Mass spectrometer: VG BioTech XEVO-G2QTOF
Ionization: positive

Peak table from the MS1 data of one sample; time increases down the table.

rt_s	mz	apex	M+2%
46	614.887	6.5e2	-
46	585.890	6.3e2	-
46	724.867	4.7e2	-
46	538.890	4.6e2	-
46	123.039	3.8e2	-
46	698.863	3.6e2	-
46	752.865	3.4e2	-
46	157.014	6.2e2	-
46	525.890	5.3e2	-
46	356.940	5.3e2	-
46	583.886	4.8e2	-
46	840.840	4.4e2	-
46	897.838	4.1e2	-
46	841.841	4.0e2	-
46	925.830	3.7e2	-
46	254.940	3.7e2	-
46	413.934	3.4e2	-
47	186.962	5.4e2	-
47	272.948	5.3e2	-
47	160.993	4.5e2	-
47	140.961	3.9e2	-
47	387.921	3.2e2	-
47	229.974	3.2e2	-
47	242.998	7.3e2	-
47	107.001	6.7e2	-
47	784.856	3.0e2	-
47	587.901	3.0e2	-
47	526.927	6.3e2	-
47	528.906	4.4e2	-
47	469.914	4.4e2	-
47	356.922	4.4e2	-
47	263.937	3.9e2	-
47	69.982	3.1e2	-
47	73.535	6.1e2	-
47	497.920	5.7e2	-
47	524.922	3.0e2	-
47	468.918	5.9e2	-
47	227.984	5.6e2	-
47	298.939	4.5e2	-
47	643.910	4.5e2	-
47	613.907	4.2e2	-
47	585.881	4.2e2	-
47	115.993	4.2e2	-
47	644.883	4.1e2	-
47	453.915	3.5e2	-
47	539.885	3.1e2	-
47	538.883	3.1e2	-
47	112.087	9.0e2	-
47	204.970	5.7e2	-
47	470.922	5.3e2	-
47	271.951	5.1e2	-
47	228.967	4.9e2	-
47	812.863	3.4e2	-
47	355.930	4.7e2	-
47	297.944	3.1e2	-
47	314.960	3.8e2	-
48	146.165	8.1e2	-
48	438.857	3.2e2	-
48	266.925	4.1e2	-
48	634.787	4.0e2	-
48	406.856	3.5e2	-
48	604.770	8.8e2	-
48	474.822	3.5e2	-
48	304.897	3.3e2	-
48	772.684	3.1e2	-
48	492.788	7.0e2	-
48	688.723	4.5e2	-
48	491.788	3.8e2	-
48	492.796	5.4e2	-
49	994.553	4.4e2	-
49	1078.521	4.3e2	-
49	462.773	6.2e2	-
49	910.594	5.8e2	-
49	826.645	4.6e2	-
49	1161.487	3.9e2	-
49	744.668	3.6e2	-
49	405.838	3.6e2	-
49	1076.535	3.1e2	-
49	824.636	6.4e2	-
49	190.914	4.6e2	-
49	992.553	4.0e2	-
49	742.702	3.0e2	-
49	796.626	5.3e2	-
49	908.603	5.2e2	-
49	376.811	5.1e2	-
49	712.637	4.5e2	-
49	1048.470	3.7e2	-
49	1384.352	3.6e2	-
49	1006.519	3.1e2	-
49	526.758	8.8e2	-
49	442.797	8.8e2	-
49	712.654	8.4e2	-
49	528.758	4.6e2	-
49	1302.394	3.4e2	-
49	1147.465	3.2e2	-
49	740.693	3.1e2	-
49	1216.429	4.1e2	-
49	1130.478	3.6e2	-
50	962.541	9.0e2	-
50	210.882	7.1e2	-
